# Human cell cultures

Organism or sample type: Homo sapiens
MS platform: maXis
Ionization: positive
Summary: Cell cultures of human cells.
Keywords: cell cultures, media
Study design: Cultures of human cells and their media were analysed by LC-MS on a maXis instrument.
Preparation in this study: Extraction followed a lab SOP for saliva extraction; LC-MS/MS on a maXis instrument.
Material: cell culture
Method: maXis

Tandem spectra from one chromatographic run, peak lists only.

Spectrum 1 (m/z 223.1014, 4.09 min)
mz,intensity
141.1477,4
149.0269,100
150.0255,5
160.0978,11
160.1183,10
163.1028,12

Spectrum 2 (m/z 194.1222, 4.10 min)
mz,intensity
119.0538,39
120.0503,51
149.0276,100
158.0157,75
175.9747,58

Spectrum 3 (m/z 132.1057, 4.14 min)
mz,intensity
86.0991,32
113.9674,13
132.1026,100

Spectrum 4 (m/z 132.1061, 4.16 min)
mz,intensity
86.0972,63
97.0301,3
113.9669,6
113.9869,11
132.1043,100

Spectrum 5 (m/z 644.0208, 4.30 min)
mz,intensity
245.0737,25
317.1704,28
380.0285,100
386.2283,36
445.1991,23
463.8650,25
511.1510,21
529.1059,19
560.7952,33
579.8140,21
599.0217,26
605.3679,29
635.0413,25
641.1588,32

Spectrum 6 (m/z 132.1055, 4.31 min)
mz,intensity
86.0982,100
113.9689,20

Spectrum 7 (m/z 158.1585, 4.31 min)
mz,intensity
88.9312,10
158.1572,100

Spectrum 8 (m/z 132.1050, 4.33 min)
mz,intensity
86.0990,100
109.5204,5
113.9647,11
132.1021,93

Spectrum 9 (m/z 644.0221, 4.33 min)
mz,intensity
172.0293,6
213.1237,5
240.1261,6
298.8740,5
300.1109,4
341.9425,5
452.2295,7
457.7724,5
479.8629,6
581.9565,11
600.9835,6
612.0649,4
642.2369,6
644.0161,100

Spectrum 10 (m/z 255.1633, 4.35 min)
mz,intensity
84.0427,7
109.1049,14
139.0723,7
149.1309,7
165.1011,6
173.1369,6
193.1625,6
194.9909,7
195.0984,7
195.1391,100
196.1347,16
209.1500,8
231.9776,6
237.1526,7

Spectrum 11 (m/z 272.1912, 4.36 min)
mz,intensity
141.0995,19
169.0283,19
175.1430,21
177.1326,19
195.1354,77
196.1124,15
206.0848,31
209.1302,26
211.1736,33
214.0374,18
225.1221,15
255.1242,16
255.1597,100
256.1604,34

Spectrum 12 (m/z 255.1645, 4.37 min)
mz,intensity
93.0732,12
111.0830,15
116.1138,11
135.0764,13
137.0924,11
151.1494,12
165.1544,10
167.1443,14
195.1397,100
213.0815,10
214.0136,9
214.9805,14
221.1228,11
251.0294,9

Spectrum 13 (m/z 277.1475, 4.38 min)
mz,intensity
114.9376,93
179.1100,64
216.9229,28
219.1040,100
249.0934,41
261.0196,43

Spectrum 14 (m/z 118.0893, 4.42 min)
mz,intensity
118.0659,27
118.0879,100

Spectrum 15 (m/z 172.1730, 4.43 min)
mz,intensity
116.1093,30
143.1173,22
154.9703,21
172.1734,100

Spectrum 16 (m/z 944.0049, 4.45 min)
mz,intensity
120.0903,9
168.0343,10
258.9949,6
319.1347,8
323.1035,10
346.2251,9
360.8468,7
622.0218,8
629.0438,10
641.0917,10
732.9092,7
750.9751,7
935.7668,16
943.9910,100

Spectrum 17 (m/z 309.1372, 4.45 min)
mz,intensity
96.9205,100
233.1276,95
250.8131,46
273.9150,40
296.6790,97
307.2497,86

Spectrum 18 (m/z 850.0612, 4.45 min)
mz,intensity
200.8934,9
228.9059,10
319.9328,7
357.2039,7
382.1623,8
518.0247,9
622.0316,7
644.0180,6
646.0120,6
655.9731,8
728.6237,9
808.0076,100
808.9930,18
848.0843,6

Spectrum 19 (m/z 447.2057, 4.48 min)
mz,intensity
133.0676,100
231.0552,7
251.0070,6
279.1154,14
297.1375,44
298.0609,9
298.1294,5
300.0452,11
359.9084,9
366.1684,10
381.9489,7
411.2070,18
429.1753,11

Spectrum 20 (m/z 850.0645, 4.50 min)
mz,intensity
200.0332,7
213.0612,6
227.9337,10
231.0493,7
245.9422,6
345.0071,5
464.2748,5
584.9675,6
644.9045,7
676.0057,9
766.8868,7
807.9979,100
808.9883,11
822.1724,10

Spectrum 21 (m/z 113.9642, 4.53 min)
mz,intensity
113.9676,24
114.0942,100

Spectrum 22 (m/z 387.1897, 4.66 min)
mz,intensity
94.0778,16
99.0464,14
105.0717,100
106.0842,5
121.0665,28
202.1138,8
233.0826,14
243.1335,9
268.1226,11
333.2026,18

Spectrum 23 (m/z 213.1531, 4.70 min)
mz,intensity
95.0898,15
109.1018,20
124.1235,8
125.0999,17
131.9299,8
135.1240,10
139.0719,13
149.1335,8
151.1471,18
153.1272,12
158.1102,7
167.1439,27
195.1399,100
213.1508,18

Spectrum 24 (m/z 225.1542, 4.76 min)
mz,intensity
97.0995,64
113.0870,100
165.0656,53
180.1511,75
183.1280,80
184.1015,26
210.1295,68

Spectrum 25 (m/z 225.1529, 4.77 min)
mz,intensity
101.0999,86
153.1353,82
160.0922,48
166.0488,77
182.1368,94
200.0328,100
207.1313,23
222.0149,94

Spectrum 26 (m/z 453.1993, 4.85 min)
mz,intensity
134.0724,89
141.0018,100
207.1394,61
301.1314,72
319.1139,78
338.2222,48
353.8399,46
394.0269,87
419.2558,77
437.0219,79

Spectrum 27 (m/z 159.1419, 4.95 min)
mz,intensity
89.0574,17
97.9712,20
103.0773,13
114.0936,14
139.9622,23
159.1413,100

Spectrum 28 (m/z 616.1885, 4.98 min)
mz,intensity
410.8280,11
477.0776,11
483.1422,22
496.1576,11
497.1330,36
498.1580,64
499.1390,26
527.0953,11
554.9646,11
557.1626,100
558.1609,53
559.1729,21
590.9570,12
614.1569,20

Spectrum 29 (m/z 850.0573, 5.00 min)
mz,intensity
377.1136,15
381.9707,16
527.9919,17
544.0669,20
635.9888,16
664.8141,15
678.0035,15
807.9915,100
808.9997,62
810.0259,15
814.0387,16
839.5431,17
847.2090,15
850.0591,59

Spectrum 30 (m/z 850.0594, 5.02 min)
mz,intensity
226.1359,11
245.9266,15
348.9663,11
504.9677,12
563.9819,16
591.5744,15
598.7842,14
673.1960,12
676.0106,12
676.9608,14
790.0090,13
808.0029,100
808.9949,18
848.1141,28

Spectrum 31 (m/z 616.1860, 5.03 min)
mz,intensity
99.0791,18
302.9865,23
324.1930,16
493.3138,20
498.1492,48
526.1091,17
556.1777,17
557.1658,58
558.1762,41
560.1460,21
572.1519,31
614.1580,51
614.4324,19
616.1794,100

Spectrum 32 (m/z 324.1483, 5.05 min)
mz,intensity
97.9937,9
117.0559,13
123.1206,62
135.0450,13
155.0345,100
200.0203,14
223.0799,10
234.8599,13
255.1507,11
256.1679,12
264.0215,10
277.1410,82
285.2729,14
311.2308,10

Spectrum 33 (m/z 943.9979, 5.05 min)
mz,intensity
184.0070,55
239.1633,69
277.0253,71
315.0414,73
352.1888,54
389.9807,53
403.2061,59
423.3472,87
437.1942,55
507.8112,64
542.9218,100
720.4842,76
927.1245,56
930.0990,56

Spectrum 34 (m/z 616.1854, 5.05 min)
mz,intensity
258.0616,45
273.9109,35
324.1394,35
462.9762,34
469.1151,30
470.1143,34
498.1591,93
532.7136,31
543.1421,39
549.0540,37
557.1623,100
572.1580,46
586.1668,31
614.1758,40

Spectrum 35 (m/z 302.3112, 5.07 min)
mz,intensity
107.0705,71
113.0577,53
125.0915,61
133.0499,81
170.1228,64
233.1579,61
236.0307,95
266.1714,100
267.1372,70

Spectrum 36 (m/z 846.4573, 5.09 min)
mz,intensity
119.0857,22
120.0887,6
135.0787,13
281.1559,5
415.2106,100
416.2155,34
417.2337,6
432.2404,41
433.2505,6
434.2459,5
437.1940,65
675.9671,4
676.0001,6
807.9958,23

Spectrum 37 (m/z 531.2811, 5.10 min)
mz,intensity
93.0761,30
118.0869,15
119.0880,100
120.0839,16
126.8892,16
220.9443,18
370.0403,18
401.0032,11
415.1975,25
415.2252,32
478.1670,22
487.2258,22
514.2964,12
529.2747,19

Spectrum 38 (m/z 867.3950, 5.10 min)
mz,intensity
191.0343,13
214.9492,14
233.0417,16
247.0832,12
257.1384,12
296.8723,9
420.2065,13
437.1982,33
438.1966,11
453.1668,100
454.1799,13
455.1705,34
621.0440,10
709.9833,13

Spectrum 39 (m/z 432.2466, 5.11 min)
mz,intensity
119.0858,100
129.0568,23
136.0850,15
143.0949,14
201.0019,15
233.1230,16
242.9236,16
275.1268,17
281.1359,15
315.1504,15
329.8954,18
371.0342,13
415.2192,22
416.2336,28

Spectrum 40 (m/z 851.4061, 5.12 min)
mz,intensity
142.0012,14
269.0426,17
319.9304,15
320.8557,14
437.2026,89
451.9489,12
535.0646,12
564.9674,15
655.9758,15
675.9952,21
676.9832,13
807.9951,100
809.0156,30
830.0216,12

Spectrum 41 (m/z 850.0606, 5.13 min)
mz,intensity
132.1036,13
167.9418,12
184.9571,8
185.0901,9
247.9347,8
330.0449,9
561.8156,9
644.0384,13
675.9847,20
748.0828,17
766.0177,9
807.9954,100
808.9925,10
850.0488,49

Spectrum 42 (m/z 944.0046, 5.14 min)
mz,intensity
83.0090,9
101.0562,9
175.0776,10
370.0261,11
546.9894,10
565.9673,12
586.9727,14
644.0220,11
667.3586,10
679.9523,8
734.0361,9
913.4480,9
940.9852,17
943.9928,100

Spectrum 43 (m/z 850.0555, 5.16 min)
mz,intensity
123.0058,20
168.1136,16
295.2147,21
321.9268,25
360.1862,17
405.7880,17
429.9531,15
576.8802,15
644.0132,22
675.9943,26
676.9728,17
807.6014,23
807.9881,100
850.0566,82

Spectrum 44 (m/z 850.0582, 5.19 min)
mz,intensity
229.9118,14
359.0157,15
361.0514,13
457.0296,12
543.9758,18
564.0026,16
656.0299,12
674.2280,17
804.9715,13
807.9930,100
808.9893,28
810.0146,19
818.0002,19
834.0783,11

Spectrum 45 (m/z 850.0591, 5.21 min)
mz,intensity
200.1088,8
227.9330,8
251.0542,10
293.1455,9
319.9326,17
365.0399,7
429.9415,7
456.1028,10
523.9578,11
704.9946,7
709.7509,10
807.9973,100
808.9929,26
850.0569,9

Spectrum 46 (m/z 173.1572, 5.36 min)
mz,intensity
89.0573,15
101.9837,90
103.0789,100
149.9400,96
154.9658,79

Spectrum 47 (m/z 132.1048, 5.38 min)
mz,intensity
86.0981,100
125.7541,47
132.1040,97

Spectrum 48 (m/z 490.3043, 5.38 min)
mz,intensity
104.1036,35
179.1780,7
184.0703,33
285.2340,36
314.0377,29
314.9987,22
347.8280,24
357.1987,21
431.2172,77
436.2433,4
451.1718,21
474.2502,25
488.2776,26
490.3111,100

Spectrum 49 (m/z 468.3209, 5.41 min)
mz,intensity
166.0675,63
184.0792,100
265.1365,57
284.0393,16
307.1731,37
353.1270,9
386.8175,18
391.2745,8
399.1217,10
412.7637,27
433.8985,34
444.8930,37
450.2996,18
452.0378,20

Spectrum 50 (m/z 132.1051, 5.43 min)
mz,intensity
86.1001,41
87.1037,17
87.7890,12
132.1053,100

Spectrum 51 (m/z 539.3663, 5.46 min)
mz,intensity
104.1083,14
165.0551,10
184.0722,44
281.1291,9
281.1716,100
282.1745,37
333.1682,14
345.0143,11
365.2332,9
391.8109,10
499.0807,9
507.4937,17
524.3069,11
525.3207,11

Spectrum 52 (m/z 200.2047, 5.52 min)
mz,intensity
88.1265,6
158.9590,28
166.7582,4
181.7027,4
200.2040,100

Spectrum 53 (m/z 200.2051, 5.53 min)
mz,intensity
97.1004,20
158.9694,29
178.9777,14
194.9869,5
200.2030,100

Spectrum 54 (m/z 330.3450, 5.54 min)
mz,intensity
80.9506,20
132.0878,36
149.0676,32
186.9186,16
195.0708,36
225.0491,7
239.1313,20
270.9006,26
272.9994,18
286.3015,16
295.1459,6
312.3205,100
315.1605,18
322.3429,6

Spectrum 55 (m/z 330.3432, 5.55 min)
mz,intensity
109.1066,6
133.0761,37
158.9636,48
181.0890,32
207.1139,33
312.3326,100

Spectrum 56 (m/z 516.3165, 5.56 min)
mz,intensity
104.1077,95
146.9835,37
184.0670,29
249.1920,41
311.2488,25
325.1420,31
334.2552,29
355.0909,46
374.2232,29
381.0555,28
387.8298,27
404.8102,33
457.2364,100
471.3029,49

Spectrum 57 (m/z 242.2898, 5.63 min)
mz,intensity
169.0287,71
175.1450,52
198.0091,100
205.1958,70

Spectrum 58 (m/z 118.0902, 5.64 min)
mz,intensity
99.9478,20
105.5202,35
118.0874,100

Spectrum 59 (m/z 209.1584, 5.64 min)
mz,intensity
80.9484,10
98.0619,10
121.1019,8
178.9955,7
209.1548,100

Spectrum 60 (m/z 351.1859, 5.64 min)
mz,intensity
125.0226,69
181.0858,100
239.0894,43
273.1031,95
279.1608,77
288.2061,68
317.2872,33
335.1188,16
349.2322,56
